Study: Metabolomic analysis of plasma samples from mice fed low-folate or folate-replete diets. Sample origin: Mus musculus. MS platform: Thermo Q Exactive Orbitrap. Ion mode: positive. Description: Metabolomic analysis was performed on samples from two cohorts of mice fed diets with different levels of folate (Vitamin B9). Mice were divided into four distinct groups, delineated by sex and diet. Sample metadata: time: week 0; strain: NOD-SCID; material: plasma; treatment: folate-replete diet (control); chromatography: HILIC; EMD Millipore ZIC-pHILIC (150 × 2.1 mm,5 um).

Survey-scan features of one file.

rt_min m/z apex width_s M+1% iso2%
0.20 103.087 4.9e5 16 - -
0.20 87.092 2.7e5 16 - -
0.20 111.092 2.7e5 6 - -
0.20 153.114 2.4e5 16 - -
0.20 151.098 2.3e5 13 - -
0.22 95.060 8.5e5 11 - -
0.34 111.092 1.5e5 7 - -
0.44 95.060 8.2e5 16 - -
0.52 135.144 9.9e4 28 - -
0.62 135.096 1.8e5 15 - -
0.66 95.060 9.0e5 11 - -
0.66 118.086 6.4e5 15 - -
0.80 121.966 1.5e5 88 - -
0.80 182.085 1.5e5 12 - -
0.86 118.086 7.1e5 18 7 -
0.88 137.082 2.0e5 16 - -
0.90 103.087 2.8e5 6 - -
0.90 101.071 2.4e5 27 - -
0.90 73.076 2.2e5 28 - -
0.90 179.093 1.5e5 11 - -
0.90 152.082 1.4e5 17 - -
0.90 280.121 9.4e4 21 - -
0.90 155.093 9.4e4 19 - -
0.90 167.093 8.2e4 33 - -
0.90 139.098 8.1e4 13 - -
0.90 169.109 7.4e4 12 - -
0.94 135.096 1.7e5 19 - -
0.96 123.067 8.9e4 28 - -
1.05 135.097 1.5e5 23 - -
1.15 118.086 7.1e5 8 - -
1.21 135.096 1.9e5 29 - -
1.23 95.060 9.1e5 11 - -
1.23 212.087 2.5e5 50 - -
1.23 135.144 8.5e4 31 - -
1.27 212.082 1.2e5 13 - -
1.35 145.986 1.5e5 88 - -
1.37 103.955 1.8e5 92 - -
1.37 212.109 1.0e5 10 - -
1.37 135.109 7.4e4 8 - -
1.41 112.087 9.2e5 26 - -
1.41 98.071 5.8e5 5 - -
1.41 212.106 2.7e5 17 - -
1.41 101.071 2.2e5 10 - -
1.45 233.915 2.5e5 78 - -
1.45 211.181 1.1e5 44 - -
1.47 212.178 1.3e5 63 - -
1.49 179.126 8.9e4 22 - -
1.51 601.519 4.5e5 9 - -
1.51 902.574 3.5e5 8 - -
1.51 625.517 2.8e5 6 - -
1.51 836.543 2.6e5 6 - -
1.53 92.732 9.0e5 5 - -
1.53 869.371 8.0e5 12 50 -
1.53 575.503 6.0e5 14 40 -
1.53 603.535 5.2e5 7 51 -
1.53 89.841 3.9e5 6 - -
1.53 859.532 3.4e5 12 48 -
1.53 852.557 3.0e5 6 - -
1.53 651.535 2.5e5 5 - -
1.55 855.557 7.0e5 14 80 -
1.55 740.522 6.0e5 13 53 -
1.55 656.523 4.3e5 24 - -
1.55 748.526 4.2e5 12 75 -
1.55 778.536 3.9e5 14 - -
1.55 764.555 3.6e5 16 - -
1.55 122.071 3.4e5 7 - -
1.55 742.538 3.2e5 15 - -
1.55 137.082 2.0e5 9 - -
1.55 928.590 1.6e5 6 - -
1.57 674.286 5.0e5 10 - -
1.57 758.220 3.6e5 18 - -
1.57 371.101 2.8e5 12 - -
1.57 610.184 2.6e5 9 - -
1.57 637.559 2.5e5 8 - -
1.57 435.394 2.3e5 8 - -
1.59 634.540 7.6e5 20 - -
1.59 790.574 7.4e5 16 69 -
1.59 793.555 5.4e5 22 - -
1.59 658.540 3.4e5 16 - -
1.59 430.380 3.1e5 14 - -
1.59 752.558 2.9e5 7 - -
1.59 684.554 2.8e5 10 - -
1.59 608.500 2.7e5 9 - -
1.59 92.620 2.4e5 8 - -
1.59 654.331 2.3e5 12 - -
1.59 235.913 2.2e5 79 - -
1.59 85.841 2.1e5 9 - -
1.59 776.558 2.0e5 7 77 -
1.59 837.547 1.8e5 9 - -
1.60 682.539 6.8e5 15 41 -
1.60 858.586 6.6e5 15 - -
1.60 795.607 6.0e5 21 - -
1.60 684.201 5.4e5 15 - -
1.60 685.202 4.7e5 9 57 -
1.60 795.571 4.0e5 13 - -
1.60 89.953 4.0e5 9 - -
1.60 84.061 3.7e5 16 - -
1.60 818.568 3.6e5 10 - -
1.60 657.528 3.3e5 8 - -
1.60 724.527 3.0e5 6 - -
